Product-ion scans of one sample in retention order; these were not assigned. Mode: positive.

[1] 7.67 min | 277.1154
70.067 486
72.940 99
84.043 106
86.098 144
107.049 320
110.077 41
114.039 124
136.077 271
169.124 201
179.102 389
184.946 211
197.130 109
259.115 93
277.112 999

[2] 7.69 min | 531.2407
144.101 63
182.100 24
243.168 110
255.130 28
277.112 999
403.041 35
442.237 49

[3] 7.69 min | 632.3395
70.068 36
84.048 36
101.072 70
120.083 65
130.049 66
147.078 194
208.110 27
209.096 72
227.106 47
233.153 25
233.167 82
243.165 26
244.129 999
257.122 26
261.159 67
354.166 27
354.183 108
355.159 86
371.203 32
372.168 32
372.185 64
389.205 49
389.227 73
486.267 32
517.123 28
596.099 91

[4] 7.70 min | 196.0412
68.052 24
76.036 95
79.055 26
89.044 27
105.040 59
120.006 260
133.009 67
136.023 68
146.003 87
147.016 385
149.004 71
149.026 35
150.098 160
165.024 999
166.038 93
178.032 251
196.042 646

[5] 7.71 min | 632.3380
70.063 21
84.042 37
101.074 33
120.077 72
130.050 50
147.072 69
180.112 44
181.098 33
208.104 47
209.084 51
233.163 146
236.069 34
242.130 25
244.127 999
261.172 84
337.152 30
354.169 112
354.184 51
355.166 41
372.169 42
372.191 21
372.208 32
389.215 215
615.288 27

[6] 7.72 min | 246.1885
84.086 31
84.958 31
86.096 999
87.044 31
87.101 558
93.069 225
115.055 36
182.117 45
200.064 47
215.145 147

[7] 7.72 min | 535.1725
99.040 47
118.065 69
151.024 166
167.011 164
234.067 24
243.160 99
250.052 100
264.093 26
269.050 52
278.044 726
316.091 56
360.075 90
360.089 151
399.119 63
443.118 999
443.135 167
443.152 67
517.208 72
517.245 108
535.173 110

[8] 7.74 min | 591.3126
84.046 170
101.072 261
106.051 51
120.080 325
156.078 62
181.100 66
203.103 595
233.159 320
243.178 77
245.131 155
261.160 359
313.145 350
314.143 131
329.069 134
331.163 202
343.185 137
389.198 97
389.221 999
591.306 511

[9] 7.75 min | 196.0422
67.942 50
76.034 93
77.038 27
103.037 77
105.036 31
109.013 32
118.995 33
119.993 33
120.003 224
121.007 50
132.080 35
146.005 239
147.014 322
150.092 37
160.018 38
164.023 321
165.024 999
178.031 425
196.040 740

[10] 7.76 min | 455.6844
70.066 45
84.043 272
103.055 274
120.079 118
121.985 119
121.995 60
124.007 420
151.020 331
166.078 278
195.003 301
199.184 305
234.067 248
238.084 999
238.098 250
240.088 501
244.124 84
245.075 84
277.102 180
278.033 180
443.126 114
455.681 461

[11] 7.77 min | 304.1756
69.069 68
101.948 55
111.114 181
119.031 45
120.083 45
136.059 176
167.036 35
173.068 18
216.086 20
233.117 42
286.156 93
304.179 999

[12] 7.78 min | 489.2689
70.067 351
86.097 46
98.057 56
126.055 39
142.086 24
151.020 55
182.082 55
183.148 162
205.024 23
211.144 218
213.120 27
217.059 45
217.133 57
245.113 140
278.037 37
278.052 31
278.238 27
279.134 718
342.156 23
360.092 23
376.190 999
397.110 24
443.121 197
489.264 681

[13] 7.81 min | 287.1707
55.056 22
57.074 138
70.067 451
71.052 32
72.086 28
85.066 93
88.077 20
112.086 118
115.089 37
116.069 100
136.077 30
138.133 20
144.101 26
157.121 30
158.094 90
175.118 126
182.116 38
183.149 29
184.132 88
195.093 63
200.128 43
227.130 26
227.146 39
228.125 261
243.164 20
243.187 20
259.180 35
287.170 999

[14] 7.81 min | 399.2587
69.069 29
70.067 999
86.097 252
141.102 515
147.072 37
149.080 32
169.098 648
183.148 626
185.160 72
187.106 54
211.144 426
229.157 352
231.155 40
231.176 140
244.124 151
244.137 62
254.194 42
264.168 43
282.166 44
282.181 302
328.221 414
364.138 34

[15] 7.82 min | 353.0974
70.069 89
84.960 58
120.076 88
136.074 93
159.082 71
161.070 69
169.134 73
182.012 77
207.024 63
209.003 178
210.007 58
211.013 369
211.147 72
212.008 58
212.025 100
225.991 49
227.011 85
234.037 50
238.031 253
249.093 142
266.066 193
267.080 286
268.082 999
295.086 50
295.099 129
311.064 116
312.070 687
317.153 243

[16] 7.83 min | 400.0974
70.067 847
71.071 403
86.098 439
125.071 237
137.062 328
141.101 829
142.105 530
169.096 834
170.107 330
183.149 755
184.152 629
209.000 277
210.009 614
211.142 473
212.145 350
229.153 721
253.985 331
254.002 747
264.051 256
264.059 235
266.035 367
283.183 768
292.103 279
310.097 992
312.085 247
328.071 520
328.223 708
329.227 999

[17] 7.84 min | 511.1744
127.005 30
187.958 194
188.036 36
211.153 39
213.123 86
243.965 59
251.141 54
253.091 48
255.112 55
258.028 77
273.044 31
283.146 51
293.158 26
301.039 999
301.088 41
301.116 192
301.135 31
319.051 68
323.079 27
447.185 40
465.219 130
465.246 64
475.147 33
475.177 81
475.203 60
493.196 25
493.234 103
511.174 772

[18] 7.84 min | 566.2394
167.133 50
209.001 63
210.007 156
211.016 52
226.004 87
252.993 105
253.997 841
264.056 82
265.059 85
266.033 66
267.077 50
281.032 52
283.073 420
284.065 63
295.096 68
296.074 56
296.097 85
300.074 50
310.061 225
311.063 56
326.093 204
356.068 999
418.122 90
474.197 226
475.194 48
476.208 187
520.197 621
548.195 48

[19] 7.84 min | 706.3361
237.063 20
249.089 280
249.108 59
250.097 259
267.097 54
285.068 418
286.073 291
304.090 23
325.132 24
345.086 37
345.163 25
386.135 39
450.140 28
459.234 162
460.083 44
460.220 584
460.251 28
495.203 535
496.155 60
496.176 269
496.207 999
514.228 116

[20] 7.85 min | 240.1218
69.072 28
70.068 55
71.012 42
73.032 106
73.069 64
126.056 999
176.064 22
222.148 74
240.124 920

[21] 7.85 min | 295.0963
84.962 531
108.014 51
133.013 56
147.027 40
165.139 42
196.024 23
206.099 23
249.064 26
249.088 999
267.093 80
267.103 80
295.098 630

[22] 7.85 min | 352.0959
70.065 36
91.055 40
119.049 31
120.078 38
123.983 48
125.073 43
126.000 51
136.075 84
153.996 67
166.989 35
168.135 39
181.005 77
193.133 50
194.020 30
206.986 58
209.001 318
209.040 43
211.016 403
224.995 34
235.048 35
237.029 89
239.982 48
240.990 39
265.067 99
266.215 33
267.078 999
281.048 32
311.067 662

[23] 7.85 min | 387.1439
56.968 77
84.047 33
84.957 74
86.094 50
86.974 25
98.098 35
100.991 45
112.992 138
121.086 89
131.000 986
131.049 41
147.082 54
164.112 69
177.005 999
240.066 42
241.072 28
243.042 42
249.087 28
273.114 59
295.089 92
341.155 66
387.148 150

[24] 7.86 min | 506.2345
84.961 138
121.988 34
204.075 22
224.070 46
249.086 333
250.094 310
267.095 50
267.109 25
268.085 25
268.107 101
292.079 53
295.097 999
296.101 758
313.103 109
314.109 96
460.225 50
488.213 51

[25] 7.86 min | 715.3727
249.091 144
267.101 64
295.097 999
313.109 84
459.218 57
505.231 927
523.249 21

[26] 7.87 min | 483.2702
227.108 115
255.108 67
332.154 28
351.110 31
352.167 86
410.222 24
417.248 32
437.247 45
445.250 43
447.228 27
463.744 20
465.246 999

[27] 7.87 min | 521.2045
153.999 22
208.999 102
211.013 145
235.046 36
237.027 40
243.167 52
265.063 94
267.078 374
279.092 34
311.038 23
311.064 607
419.111 37
475.196 999
493.204 46
493.222 43
521.205 68

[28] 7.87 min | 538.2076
70.066 93
167.129 87
208.989 54
211.019 70
254.002 379
264.061 133
267.078 152
267.096 55
281.004 50
281.016 50
287.057 240
310.046 125
310.062 287
310.074 92
311.069 373
328.066 223
417.031 69
417.127 107
418.138 84
446.212 63
459.222 104
459.237 112
463.134 64
474.201 811
492.181 99
492.233 66
497.200 200
520.202 999

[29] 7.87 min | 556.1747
70.067 50
72.081 25
116.073 64
141.100 35
181.091 80
187.098 81
187.113 81
215.095 175
234.086 46
242.958 232
243.965 209
245.115 999
262.038 193
284.150 100
300.020 310
310.068 105
345.135 55
346.027 166
346.150 166
346.198 249
346.214 55
510.160 404
510.184 404
556.178 667

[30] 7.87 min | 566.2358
154.077 90
210.008 176
211.018 102
226.003 204
252.993 224
253.998 812
264.061 147
265.064 96
281.026 144
283.073 498
284.080 91
295.103 85
296.093 109
310.060 206
311.062 242
326.087 212
334.122 87
344.105 92
356.068 999
417.136 97
446.216 105
474.196 309
476.187 79
476.203 138
506.229 86
520.196 394
538.217 115
566.237 199

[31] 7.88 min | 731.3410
211.011 54
267.073 90
267.085 76
311.031 131
311.044 33
311.066 270
311.080 130
433.111 145
475.166 61
475.204 999
521.166 212
521.207 710
521.241 95
521.302 85
521.322 21
559.121 22
695.281 49
713.226 74
731.351 75

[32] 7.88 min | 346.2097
55.058 88
72.082 343
74.028 56
84.082 95
86.098 66
88.044 24
128.072 47
130.086 217
132.105 27
141.102 153
158.096 29
169.097 24
170.079 118
187.107 999
215.100 93
215.115 27

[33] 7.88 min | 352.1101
70.067 60
72.084 26
120.083 30
123.985 71
125.998 59
136.076 86
150.997 32
153.993 69
169.007 30
181.006 53
193.131 37
207.020 25
207.061 33
209.000 364
209.033 38
211.017 512
224.998 30
237.033 155
239.983 34
255.043 25
263.040 50
265.069 123
267.078 999
283.068 43
285.096 43
311.069 719
329.081 28
334.164 36

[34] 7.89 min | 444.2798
70.064 34
70.072 137
72.082 518
86.096 999
87.056 38
95.061 40
124.087 182
171.116 107
175.105 162
195.113 599
199.109 173
203.115 116
211.143 415
213.160 179
215.107 180
233.126 125
234.121 343
234.138 187
260.162 329
270.172 839
270.196 201
369.247 235
426.191 337
426.217 169

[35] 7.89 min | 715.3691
249.091 120
267.096 84
295.095 975
313.100 28
313.112 63
459.215 73
459.228 24
505.228 999
715.377 70

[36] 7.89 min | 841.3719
136.072 152
147.074 174
156.076 75
221.100 72
226.116 72
227.107 297
244.129 999
327.197 87
362.165 160
372.165 324
390.149 71
390.181 214
421.180 99
441.200 101
452.235 147
469.211 104
470.216 544
470.244 134
570.247 86
598.247 964
598.272 105
631.231 363
631.309 121
633.307 235
821.296 138
823.394 276
838.618 139
841.368 820

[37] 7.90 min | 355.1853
70.068 149
73.047 114
82.065 40
84.957 41
110.061 187
120.013 73
139.092 52
148.072 81
152.063 137
177.028 59
187.083 61
211.141 404
212.121 130
229.037 135
230.113 338
249.093 999
250.978 229
266.994 236
267.014 109
295.070 76
295.093 821
309.095 196
309.170 117
309.194 78
314.070 158
319.147 80
335.178 244
337.169 368

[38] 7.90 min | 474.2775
70.070 310
71.071 134
72.084 180
73.085 72
86.099 285
129.106 48
134.055 49
173.093 999
174.097 931
175.100 937
183.108 115
184.114 144
185.120 86
187.075 130
191.071 176
194.062 88
201.120 90
244.095 265
264.002 69
273.164 105
284.169 71
284.193 71
297.163 219
315.153 94
315.171 75
325.122 191
456.212 181
474.277 138

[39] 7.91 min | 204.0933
79.055 30
86.097 62
115.053 71
117.059 90
130.062 255
130.070 76
131.073 247
144.078 80
145.093 80
146.095 999
160.071 63
160.079 21
161.080 127
174.088 516
175.100 604
176.107 221
186.093 91

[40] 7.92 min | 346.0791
55.059 61
60.047 24
72.083 431
74.025 48
84.083 78
86.097 54
88.042 49
128.069 36
130.085 204
132.106 43
141.104 128
169.096 52
170.082 98
187.107 999
215.103 168

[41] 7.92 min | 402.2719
55.056 129
57.037 106
70.069 27
73.064 203
73.071 28
75.045 169
86.105 60
110.074 91
113.059 23
126.095 49
129.054 25
129.089 259
147.102 628
162.081 83
209.009 47
209.040 47
221.135 242
224.091 130
226.005 747
265.072 177
283.071 999
284.077 219
312.078 230
326.100 352
338.152 60
344.108 40

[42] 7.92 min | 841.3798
147.078 201
156.074 178
227.093 232
227.106 125
244.128 999
244.144 148
372.150 91
390.167 187
470.203 154
470.226 643
488.136 472
508.291 53
598.241 667
598.264 348
631.138 238

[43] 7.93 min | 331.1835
69.038 133
69.074 133
70.068 134
71.047 135
86.098 999
98.985 159
99.037 119
99.047 259
153.108 50
160.072 101
184.138 326
199.096 113
271.128 132
295.160 275
331.185 73

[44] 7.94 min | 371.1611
70.063 26
73.048 303
129.058 42
133.014 27
147.064 48
149.052 34
161.059 122
176.064 31
176.074 42
178.085 188
178.962 90
191.004 27
205.013 54
207.029 40
211.141 40
222.935 112
248.983 134
248.996 47
250.966 490
265.001 29
265.018 29
265.024 38
266.997 999
268.976 84
281.046 175
281.108 26
312.069 35
355.069 329

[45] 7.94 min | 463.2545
73.049 30
86.099 343
90.054 33
128.047 259
146.062 783
148.034 43
157.081 166
158.060 66
175.094 70
187.087 72
191.083 24
199.179 25
199.187 75
219.080 26
237.086 999
283.096 89
320.151 126
366.142 101
366.180 135
463.261 57

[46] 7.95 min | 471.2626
70.065 467
84.048 146
110.069 446
148.063 259
169.062 138
170.052 139
199.178 150
200.182 75
212.026 155
215.051 312
226.113 400
227.118 401
242.152 248
245.107 999
246.070 83
266.020 260
324.134 287
355.238 200
440.194 223

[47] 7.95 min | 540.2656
70.067 72
84.046 118
86.098 387
102.061 86
136.038 75
147.039 26
148.063 52
149.055 105
155.120 27
156.119 53
157.135 602
181.089 115
185.128 218
191.068 281
209.025 93
209.087 340
213.132 94
223.067 96
252.138 204
278.088 71
365.207 999
393.212 930
522.253 440

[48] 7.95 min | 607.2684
70.070 35
101.075 161
120.078 91
166.088 27
180.111 37
189.085 229
198.114 39
208.107 100
209.097 100
217.083 72
234.108 21
240.096 151
263.139 999
327.138 126
345.133 413
373.197 27
374.175 54
391.204 220

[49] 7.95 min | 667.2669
70.070 56
84.042 46
86.092 62
120.082 276
166.086 999
169.058 44
221.087 50
223.106 251
245.116 53
288.127 228
316.118 120
334.135 430
334.165 92
401.119 34
420.918 69
429.101 35
575.214 161

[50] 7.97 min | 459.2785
55.058 252
57.036 268
73.067 427
75.047 38
147.103 999
230.145 45
295.173 51
367.221 170
413.120 120
423.182 182
423.208 182

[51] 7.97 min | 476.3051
55.059 174
57.037 53
70.066 44
73.067 430
75.048 68
93.055 34
130.105 79
147.102 999
149.079 85
159.079 44
203.119 124
221.131 310
223.125 195
227.076 52
290.150 59
345.163 65
367.235 150
379.164 339
459.284 429
459.311 149

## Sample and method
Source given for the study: vinegar
Acquired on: Agilent 5977B,  TripleTOF5600
Material: commercial vinegar
Data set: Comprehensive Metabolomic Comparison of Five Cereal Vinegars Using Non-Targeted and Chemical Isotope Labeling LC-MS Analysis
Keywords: GC-MS, LC-MS
